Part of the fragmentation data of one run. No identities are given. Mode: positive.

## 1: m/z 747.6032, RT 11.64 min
711.3839[7];710.3796[22];709.3777[70];703.4658[6];606.5499[5];605.5472[12];361.2726[5];185.0760[6];184.0725[100];164.0079[6]

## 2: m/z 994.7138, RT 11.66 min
994.7059[100];992.6897[11];794.6101[11];790.5809[9];746.4973[8];633.3569[6];275.1248[6];267.1144[6];137.0573[6];123.0393[7]

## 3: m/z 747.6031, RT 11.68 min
711.3747[10];710.3817[34];709.3768[100];703.4637[6];606.5546[8];605.5485[17];605.4929[4];361.2721[10];185.0770[8];184.0728[100]

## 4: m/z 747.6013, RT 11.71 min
711.3824[6];710.3836[27];709.3779[95];703.4680[5];605.5500[13];361.2727[8];185.0730[5];184.0728[100]

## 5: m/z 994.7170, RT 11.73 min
994.7238[100];992.7010[21];824.6374[7];565.5105[7];541.5465[7];520.5148[7];400.2472[7];370.9835[7];305.0982[7];209.1035[6]

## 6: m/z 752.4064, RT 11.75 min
713.3818[5];712.3815[27];711.3787[62];710.3836[49];709.3788[100];392.2892[9];362.2756[11];361.2731[32];184.0708[11];164.0109[5]

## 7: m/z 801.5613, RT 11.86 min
759.5421[8];757.5089[7];746.4775[6];621.4781[7];488.8024[5];184.1082[10];184.0734[100];164.0068[10];146.9756[6];125.0034[5]

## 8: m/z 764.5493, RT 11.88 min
764.5462[5];762.6054[10];721.4846[6];706.4690[6];705.4779[6];581.4919[5];433.3087[6];185.0906[6];184.0751[100];124.9963[6]

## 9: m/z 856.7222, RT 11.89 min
854.7021[7];854.6122[7];853.6899[10];814.5809[11];791.5194[7];673.5226[10];647.4951[8];279.1689[7];234.0402[8];184.0733[100]

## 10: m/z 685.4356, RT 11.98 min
685.4358[100];683.5722[6];683.5157[9];553.3333[5];339.1462[5];310.1266[5];255.1251[7];249.1484[7];237.0995[6];221.1125[7]

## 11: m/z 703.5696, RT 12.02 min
646.3672[9];645.3655[26];364.2557[4];340.2940[6];339.2879[12];184.0730[100]

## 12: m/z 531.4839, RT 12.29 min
531.4846[100];529.4467[16];529.2783[7];283.2617[23];223.0928[8];209.0755[8];193.0825[10];187.1298[6];181.0814[8];136.0855[7]

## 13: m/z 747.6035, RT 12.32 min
703.4575[8];606.5568[4];605.5491[10];605.5026[5];361.2723[6];185.0745[9];184.0727[100];164.0059[7];120.9662[5]

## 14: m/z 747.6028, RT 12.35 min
704.4791[6];703.4645[9];606.5547[6];605.5506[20];361.2732[12];184.0719[100];164.0093[4]

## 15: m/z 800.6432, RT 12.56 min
800.6539[5];798.6264[10];798.5261[8];796.6057[6];759.5264[6];745.4782[12];621.4794[9];185.0774[8];184.0735[100];146.9815[4]

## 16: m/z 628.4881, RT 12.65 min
626.6116[6];561.5012[25];560.4984[100];560.3079[6];357.0639[7];335.2149[7];243.0653[7];237.1087[9];235.1323[11];183.0594[9]

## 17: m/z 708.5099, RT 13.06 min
664.4544[20];663.4528[60];608.3983[27];607.3895[100];552.3312[45];551.3265[80];496.2620[22];495.2648[59];439.2018[11];184.0719[15]

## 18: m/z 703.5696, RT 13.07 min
703.5695[4];701.4034[15];687.4344[5];686.4344[7];685.4289[20];364.2588[7];340.2861[5];339.2898[21];185.0805[7];184.0719[100]

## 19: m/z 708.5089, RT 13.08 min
664.4510[42];663.4507[89];609.3951[11];608.3925[36];607.3884[96];552.3340[37];551.3269[100];496.2663[32];495.2623[53];439.2033[10]

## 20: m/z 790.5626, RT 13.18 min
790.5685[7];788.6167[7];735.5307[7];731.4949[8];606.5538[11];605.5497[29];185.0772[7];184.0728[100]

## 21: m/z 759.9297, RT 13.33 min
619.5965[10];617.5807[10];520.5080[11];420.3146[7];366.1386[19];339.2895[12];274.0903[13];204.0860[12];184.0729[100];168.0651[8]

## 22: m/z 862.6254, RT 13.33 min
845.6086[14];605.5562[18];604.5360[25];603.5365[42];540.5403[18];521.5084[29];520.5094[79];265.2732[23];264.2664[71];184.0731[100]

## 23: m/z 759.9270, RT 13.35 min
619.6011[12];520.5092[18];367.1424[13];366.1384[41];339.2853[17];292.1046[14];274.0900[37];204.0860[16];184.0721[100];168.0643[11]

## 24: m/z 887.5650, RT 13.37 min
630.5502[25];629.5495[52];628.5339[49];627.5336[100];605.5479[9];548.5363[11];342.3069[10];341.3049[32];283.0184[12];184.0717[35]

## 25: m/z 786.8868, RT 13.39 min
784.5852[5];783.5748[7];606.5518[14];605.5483[100];604.5387[8];603.5339[20];520.5069[5];420.0568[6];185.0764[6];184.0732[90]

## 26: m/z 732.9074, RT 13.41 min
732.9117[46];592.5679[20];591.5695[37];589.5554[25];393.2958[18];392.2957[31];340.2929[38];339.2892[87];338.2727[20];184.0735[100]

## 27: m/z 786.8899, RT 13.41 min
784.6216[4];784.5820[5];606.5504[16];605.5500[100];604.5344[7];603.5327[25];420.0566[6];366.1389[8];339.2886[8];184.0729[85]

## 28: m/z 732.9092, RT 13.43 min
732.9122[26];591.5679[31];590.5650[17];589.5552[28];392.2892[37];340.2911[31];339.2873[100];185.0741[13];184.0725[95];86.0956[15]

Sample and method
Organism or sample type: Homo sapiens
MS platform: maXis
Study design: Longitudinal sputum samples from six adults with cystic fibrosis were collected over about a year through stable periods, exacerbations and antibiotic treatment. The study examines how the microbiome and metabolome change over time and across disease states.
Extract: ethyl acetate and methanol
Material: sputum
Clinical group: cystic fibrosis
Method: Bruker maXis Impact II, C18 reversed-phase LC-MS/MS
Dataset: Longitudinal CF Sputum Samples
